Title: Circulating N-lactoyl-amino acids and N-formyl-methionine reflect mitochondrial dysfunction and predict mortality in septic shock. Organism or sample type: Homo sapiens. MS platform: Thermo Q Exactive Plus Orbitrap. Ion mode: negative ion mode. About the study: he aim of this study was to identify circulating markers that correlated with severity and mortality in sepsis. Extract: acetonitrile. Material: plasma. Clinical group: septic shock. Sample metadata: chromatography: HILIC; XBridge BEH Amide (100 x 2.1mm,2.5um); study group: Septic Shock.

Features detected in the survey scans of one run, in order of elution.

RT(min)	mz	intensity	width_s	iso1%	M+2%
5.99	537.017	4.4e5	33	-	-
5.99	377.055	3.8e5	9	-	-
5.99	459.059	3.8e5	7	-	-
5.99	97.027	3.3e5	21	-	-
5.99	293.034	3.2e5	7	-	-
5.99	596.054	2.4e5	5	-	-
6.01	295.052	5.7e5	6	-	-
6.01	113.036	1.9e5	7	-	-
6.01	98.025	1.6e5	15	-	-
6.01	756.040	1.6e5	11	-	-
6.03	347.020	3.8e5	23	-	-
6.03	106.986	3.4e5	8	-	-
6.03	619.020	3.1e5	21	-	-
6.03	541.062	2.2e5	7	-	-
6.03	118.041	1.8e5	10	-	-
6.03	141.056	1.6e5	14	-	-
6.05	275.038	6.0e5	5	-	-
6.07	598.955	4.0e5	21	-	-
6.07	90.019	8.5e4	10	-	-
6.09	496.040	4.9e5	5	-	-
6.09	102.056	4.3e5	6	-	-
6.09	502.101	3.5e5	5	-	-
6.09	372.027	2.7e5	7	-	-
6.09	486.006	1.8e5	8	-	-
6.09	141.050	1.6e5	9	-	-
6.09	105.038	1.4e5	7	-	-
6.10	338.095	9.3e5	5	-	-
6.10	449.108	8.2e5	5	-	-
6.10	420.098	6.3e5	5	-	-
6.10	368.977	6.0e5	14	-	-
6.10	128.035	5.2e5	6	-	-
6.10	290.023	3.7e5	5	-	-
6.10	185.076	2.4e5	7	-	-
6.10	512.987	2.3e5	14	-	-
6.10	329.987	2.1e5	20	-	-
6.10	96.009	1.8e5	191	-	-
6.10	868.924	1.8e5	11	-	-
6.10	247.985	1.6e5	6	-	-
6.12	341.109	7.7e5	5	-	-
6.12	401.130	5.4e5	5	-	-
6.12	113.993	3.1e5	36	-	-
6.12	183.014	3.0e5	18	-	-
6.12	221.067	2.8e5	8	-	-
6.12	504.971	2.3e5	7	-	-
6.12	770.976	2.1e5	7	-	-
6.14	483.133	3.0e5	8	-	-
6.14	565.968	2.9e5	17	-	-
6.14	669.979	1.5e5	9	-	-
6.16	141.042	8.5e5	10	-	-
6.16	545.972	5.0e5	11	-	-
6.16	647.972	4.9e5	15	-	-
6.16	962.050	3.5e5	8	-	-
6.16	587.475	2.8e5	18	-	-
6.16	132.030	2.8e5	7	-	-
6.16	494.995	2.1e5	28	-	-
6.16	73.002	1.8e5	10	-	-
6.18	698.499	7.6e5	10	-	-
6.18	669.479	7.0e5	9	-	-
6.18	127.997	6.9e5	22	-	-
6.18	904.009	6.2e5	9	-	-
6.18	616.496	6.0e5	9	-	-
6.18	803.961	5.6e5	14	-	-
6.18	880.047	5.3e5	9	-	-
6.18	860.995	5.2e5	17	-	-
6.18	721.959	4.3e5	20	47	-
6.18	944.006	4.3e5	7	-	-
6.18	751.482	3.9e5	11	-	-
6.18	305.052	3.7e5	32	-	-
6.18	920.045	3.6e5	8	-	-
6.18	688.973	3.4e5	18	-	-
6.18	966.959	3.3e5	15	89	-
6.18	223.038	3.1e5	14	-	-
6.18	140.108	3.0e5	36	-	-
6.18	955.987	3.0e5	8	-	-
6.18	884.956	2.7e5	31	-	-
6.18	616.996	2.1e5	9	-	-
6.18	328.000	2.1e5	26	-	-
6.18	71.014	1.5e5	18	-	-
6.20	750.980	9.5e5	9	-	-
6.20	832.983	8.6e5	7	-	-
6.20	862.002	7.4e5	8	-	-
6.20	155.033	4.5e5	36	-	-
6.20	850.022	4.2e5	10	-	-
6.20	592.028	3.5e5	9	-	-
6.20	938.948	3.5e5	8	-	-
6.20	639.956	3.1e5	14	-	-
6.20	897.945	2.9e5	7	-	-
6.20	698.999	2.7e5	9	-	-
6.20	874.486	2.4e5	14	-	-
6.20	950.926	2.2e5	14	-	-
6.20	263.020	2.2e5	16	-	-
6.20	305.057	2.1e5	10	-	-
6.20	701.023	2.0e5	8	-	-
6.20	88.563	1.6e5	7	-	-
6.22	140.996	6.1e5	7	-	-
6.22	838.043	4.3e5	8	-	-
6.22	222.909	3.8e5	22	-	-
6.22	305.083	2.1e5	20	-	-
6.24	696.989	9.9e5	33	-	-
6.24	533.992	9.9e5	8	-	-
6.24	762.961	9.6e5	11	25	-
6.24	70.340	9.1e5	7	-	-
6.24	791.981	8.9e5	9	-	-
6.24	594.990	7.2e5	9	-	-
6.24	768.020	5.8e5	8	-	-
6.24	739.502	5.2e5	8	-	-
6.24	686.017	5.2e5	7	-	-
6.24	635.991	5.0e5	9	-	-
6.24	914.986	4.7e5	8	-	-
6.24	553.988	3.9e5	17	-	-
6.24	553.013	3.6e5	32	-	-
6.24	73.002	2.9e5	6	-	-
6.24	845.967	2.7e5	10	-	-
6.24	710.981	2.7e5	8	-	-
6.24	856.944	2.6e5	15	-	-
6.24	833.485	2.6e5	26	-	-
6.24	247.985	2.3e5	5	-	-
6.24	915.488	2.0e5	7	-	-
6.24	91.030	1.9e5	21	-	-
6.24	117.259	1.6e5	7	-	-
6.26	532.983	9.6e5	21	-	-
6.26	452.014	9.2e5	11	-	-
6.26	778.992	9.1e5	23	-	-
6.26	680.958	8.7e5	20	-	-
6.26	822.006	8.0e5	8	-	-
6.26	873.985	7.8e5	8	-	-
6.26	657.499	6.8e5	8	-	-
6.26	73.030	5.8e5	15	-	-
6.26	628.477	5.6e5	10	-	-
6.26	534.017	5.5e5	9	-	-
6.26	809.022	5.4e5	7	-	-
6.26	79.451	4.9e5	10	-	-
6.26	76.257	4.8e5	34	-	-
6.26	606.971	4.7e5	8	-	-
6.26	885.964	3.9e5	16	-	-
6.26	575.496	3.9e5	18	-	-
6.26	85.005	3.8e5	27	-	-
6.26	96.759	3.5e5	33	-	-
6.26	81.991	3.5e5	15	-	-
6.26	932.026	3.1e5	8	-	-
6.26	862.505	2.8e5	8	-	-
6.26	897.508	2.5e5	33	-	-
6.26	108.007	2.1e5	21	-	-
6.26	374.015	2.1e5	17	-	-
6.26	691.194	1.9e5	15	-	-
6.28	450.980	6.9e5	23	-	-
6.28	255.233	2.9e5	21	-	-
6.30	413.170	9.4e5	7	-	-
6.30	87.009	5.4e5	7	-	-
6.30	621.037	5.1e5	3	-	-
6.30	687.009	4.3e5	3	-	-
6.30	769.012	3.6e5	3	-	-
6.30	118.041	2.2e5	16	-	-
6.30	88.041	2.2e5	23	-	-
6.32	693.059	9.8e5	3	41	-
6.32	132.030	5.2e5	7	-	-
6.32	227.104	4.7e5	5	-	-
6.32	395.056	4.2e5	3	-	-
6.32	117.019	4.1e5	7	-	-
6.32	351.009	3.3e5	3	-	-
6.32	431.023	2.9e5	5	-	-
6.32	128.035	2.2e5	9	-	-
6.32	258.109	2.2e5	5	-	-
6.32	284.125	2.2e5	5	-	-
6.32	293.176	2.0e5	5	-	-
6.32	160.061	1.8e5	3	-	-
6.32	78.265	1.7e5	5	-	-
6.32	131.035	1.7e5	22	-	-
6.32	102.056	1.3e5	3	-	-
6.32	283.264	9.2e4	22	-	-
6.33	122.025	6.4e5	5	-	-
6.33	147.030	2.6e5	6	-	-
6.33	201.025	1.2e5	12	-	-
6.33	96.970	7.1e4	12	-	-
6.33	199.170	5.9e4	5	-	-
6.33	102.020	5.7e4	10	-	-
6.33	337.051	5.5e4	10	-	-
6.33	172.998	5.5e4	6	-	-
6.33	187.072	5.1e4	5	-	-
6.33	196.055	4.5e4	6	-	-
6.35	114.936	7.1e4	19	-	-
6.35	562.994	6.2e4	6	-	-
6.37	204.971	8.8e5	14	-	-
6.37	286.974	5.3e5	15	6	-
6.37	396.115	1.8e5	4	-	-
6.37	182.989	1.3e5	14	-	-
6.37	162.960	1.1e5	12	-	-
6.37	262.955	7.7e4	13	-	-
6.37	146.025	7.4e4	19	-	-
6.37	445.093	7.1e4	5	-	-
6.37	229.966	5.3e4	8	-	-
6.37	166.994	4.3e4	10	-	-
6.37	279.233	4.1e4	17	-	-
6.37	225.049	3.7e4	5	-	-
6.39	100.986	9.5e5	22	-	-
6.39	112.937	9.5e5	5	-	-
6.39	164.978	3.3e5	13	-	-
6.39	352.946	2.5e5	11	-	-
6.39	91.030	2.1e5	11	-	-
6.39	158.989	8.5e4	19	-	-
6.39	622.917	7.7e4	12	-	-
6.39	540.913	6.9e4	12	-	-
6.39	157.994	6.0e4	16	-	-
6.39	646.877	5.5e4	6	-	-
6.41	359.045	4.8e4	6	-	-
6.41	122.036	4.7e4	17	-	-
6.41	134.047	3.1e4	16	-	-
6.43	215.067	6.8e5	7	10	-
6.43	255.060	3.7e5	6	-	-
6.43	270.943	2.7e5	11	-	-
6.43	255.048	2.1e5	7	-	-
6.43	434.949	2.0e5	12	-	-
6.43	144.976	1.7e5	14	-	-
6.43	285.989	1.6e5	9	-	-
6.43	244.094	1.4e5	10	-	-
6.43	277.042	1.3e5	7	-	-
6.43	188.939	1.1e5	13	-	-
6.43	310.935	1.1e5	12	-	-
6.43	335.139	9.9e4	9	-	-
6.43	211.034	9.5e4	6	-	-
6.43	458.910	8.8e4	12	-	-
6.43	622.169	8.8e4	6	-	-
6.43	288.998	8.3e4	5	-	-
6.43	376.907	7.1e4	8	-	-
6.43	228.932	6.9e4	11	-	-
6.43	123.902	6.8e4	17	-	-
6.43	220.945	4.8e4	11	-	-
6.43	184.073	4.4e4	7	-	-
6.43	662.909	4.0e4	6	-	-
6.43	498.903	4.0e4	7	-	-
6.43	495.173	3.5e4	7	-	-
6.43	638.948	3.5e4	7	-	-
6.43	257.045	3.4e4	5	-	-
6.43	601.911	3.3e4	7	-	-
6.45	353.149	8.4e5	16	-	-
6.45	185.076	4.9e5	12	-	-
6.45	229.093	2.7e5	13	-	-
6.45	105.038	2.7e5	17	-	-
6.45	171.041	2.5e5	7	-	-
6.45	416.145	2.4e5	7	-	-
6.45	508.219	1.6e5	12	-	-
6.45	389.126	1.5e5	11	-	-
6.45	516.952	1.5e5	10	-	-
6.45	260.089	1.3e5	6	-	-
6.45	392.938	1.2e5	10	-	-
6.45	435.153	1.2e5	11	-	-
6.45	474.941	1.0e5	8	-	-
6.45	556.944	7.3e4	10	-	-
6.45	189.052	4.9e4	7	-	-
6.45	580.906	4.0e4	7	-	-
6.45	704.919	3.7e4	7	-	-
6.45	728.881	3.6e4	6	-	-
6.45	564.875	3.6e4	7	-	-
6.45	242.078	3.5e4	11	-	-
6.45	223.082	3.3e4	18	-	-
6.45	178.072	3.1e4	7	-	-
6.47	172.958	7.4e5	11	-	-
6.47	598.955	8.6e4	7	-	-
6.47	101.981	5.1e4	7	-	-
6.47	132.020	4.4e4	16	-	-
6.47	415.142	3.7e4	6	-	-
6.47	466.954	3.4e4	12	-	-
6.50	318.020	1.8e5	7	-	-
6.50	460.162	7.6e4	11	-	-
6.50	365.988	5.7e4	6	-	-
6.52	141.074	1.4e5	9	-	-
6.52	236.078	1.1e5	9	-	-
6.52	404.944	8.3e4	9	-	-
6.52	274.105	8.1e4	5	-	-
6.52	346.902	5.7e4	7	-	-
6.52	510.908	3.8e4	7	-	-
6.52	148.040	3.3e4	15	-	-
6.54	88.988	9.3e5	4	-	-
6.54	238.891	6.1e5	4	-	-
6.54	191.020	6.1e5	5	-	-
6.54	260.873	5.6e5	5	-	-
6.54	343.995	5.3e5	5	-	-
6.54	122.025	5.0e5	5	-	-
6.54	98.965	4.2e5	5	-	-
6.54	282.948	3.8e5	7	-	-
6.54	97.960	3.6e5	5	-	-
6.54	190.036	3.3e5	5	-	-
6.54	135.027	3.0e5	6	-	-
6.54	240.938	2.7e5	7	-	-
6.54	96.964	2.7e5	5	-	-
6.54	342.876	2.6e5	5	-	-
6.54	117.016	2.1e5	6	-	-
6.54	137.036	2.1e5	6	-	-
6.54	322.941	2.0e5	9	-	-
6.54	380.823	1.9e5	4	-	-
6.54	142.051	1.7e5	5	-	-
6.54	96.963	1.6e5	5	-	-
6.54	120.938	1.6e5	5	-	-
6.54	411.020	1.5e5	5	-	-
6.54	114.933	1.4e5	5	-	-
6.54	306.910	1.4e5	7	-	-
6.54	96.993	1.3e5	4	-	-
6.54	632.205	1.2e5	5	-	-
6.54	180.942	1.2e5	4	-	-
6.54	111.009	1.1e5	6	-	-
6.54	136.953	1.1e5	6	-	-
6.54	96.965	1.0e5	4	-	-
6.54	424.880	9.2e4	5	-	-
6.54	195.906	8.0e4	17	-	-
6.54	454.984	6.9e4	5	-	-
6.54	224.906	6.9e4	7	-	-
6.54	433.002	6.1e4	6	-	-
6.54	234.872	6.1e4	7	-	-
6.54	219.062	5.0e4	9	-	-
6.54	476.966	4.8e4	7	-	-
6.54	165.019	4.7e4	12	-	-
6.54	92.043	4.5e4	6	-	-
6.54	99.926	4.4e4	14	-	-
6.54	158.935	4.0e4	6	-	-
6.54	546.876	3.4e4	5	-	-
6.56	240.871	9.9e4	7	-	-
6.56	364.951	8.5e4	7	-	-
6.56	237.871	5.9e4	7	-	-
6.56	210.972	5.6e4	10	-	-
6.56	321.131	5.3e4	7	-	-
6.56	448.841	5.2e4	6	-	-
6.56	242.873	4.2e4	5	-	-
6.56	298.922	4.1e4	6	-	-
6.56	88.004	3.3e4	18	-	-
6.56	236.871	3.2e4	6	-	-
6.58	116.929	8.0e5	21	-	-
6.58	194.906	5.1e5	14	-	-
6.58	227.104	5.0e5	7	-	-
6.58	143.915	1.1e5	12	-	-
6.58	388.913	9.9e4	7	-	-
6.58	470.916	6.4e4	7	-	-
6.58	428.905	3.8e4	7	-	-
6.58	494.877	3.6e4	7	-	-
6.58	236.953	3.5e4	12	-	-
6.58	552.919	3.4e4	7	-	-
6.60	94.981	5.6e5	15	-	-
6.60	284.125	3.3e5	6	-	-
6.60	300.120	1.5e5	5	-	-
6.60	307.115	1.0e5	5	-	-
6.60	434.949	9.7e4	5	-	-
6.60	82.954	9.5e4	21	-	-
6.60	308.099	8.3e4	5	-	-
6.60	98.949	6.5e4	18	-	-
6.60	147.041	6.3e4	6	-	-
6.60	272.883	4.5e4	10	-	-
6.60	156.998	4.1e4	17	-	-
6.60	486.947	3.7e4	6	-	-
6.62	201.052	1.1e5	5	-	-
6.62	316.115	4.9e4	5	-	-
6.62	199.007	3.5e4	17	-	-
6.64	166.014	9.0e5	6	-	-
6.64	129.019	6.4e5	10	-	-
6.64	173.009	5.5e5	5	-	-
6.64	122.025	4.7e5	9	-	-
6.64	85.030	2.8e5	11	-	-
6.64	145.014	1.0e5	4	-	-
6.64	90.010	7.1e4	23	-	-
6.64	105.047	6.1e4	19	-	-
6.64	126.020	3.4e4	18	-	-
6.66	88.988	5.4e5	7	-	-
6.66	73.030	5.3e5	10	-	-
6.66	112.937	2.9e5	13	-	-
6.66	152.046	8.2e4	22	-	-
6.68	145.540	8.2e5	6	-	-
6.68	347.003	7.5e5	26	19	44
6.68	114.056	3.3e5	5	-	-
6.68	123.545	2.2e5	6	-	-
6.68	86.024	2.2e5	8	-	-
6.68	636.086	1.7e5	6	-	-
6.68	229.083	9.9e4	7	-	-
6.70	292.100	7.4e5	6	-	-
6.70	143.082	6.5e5	7	-	-
6.70	203.104	6.0e5	6	-	-
6.70	215.067	5.2e5	7	-	-
6.70	77.298	5.2e5	6	-	-
6.70	337.021	4.9e5	5	-	-
6.70	86.025	4.5e5	5	-	-
6.70	157.098	4.4e5	7	-	-
6.70	625.114	4.3e5	3	-	-
6.70	311.019	4.2e5	5	-	-
6.70	284.033	3.9e5	3	-	-
6.70	73.023	2.6e5	6	-	-
6.70	189.088	2.0e5	6	-	-
6.70	100.040	1.8e5	6	-	-
6.70	174.041	1.8e5	7	-	-
6.70	87.032	1.7e5	6	-	-
6.70	203.067	1.6e5	9	-	-
6.70	201.088	1.6e5	6	-	-
6.70	185.093	1.6e5	7	-	-
6.70	101.048	1.5e5	6	-	-
6.70	171.078	1.5e5	8	-	-
6.70	156.012	1.2e5	16	-	-
6.72	505.040	9.7e5	5	-	-
6.72	681.049	8.8e5	6	-	-
6.72	989.104	6.9e5	5	-	-
6.72	165.009	6.6e5	7	22	-
6.72	168.006	5.3e5	5	-	-
6.72	369.060	5.3e5	7	-	-
6.72	82.259	5.2e5	6	-	-
6.72	169.977	3.6e5	6	-	-
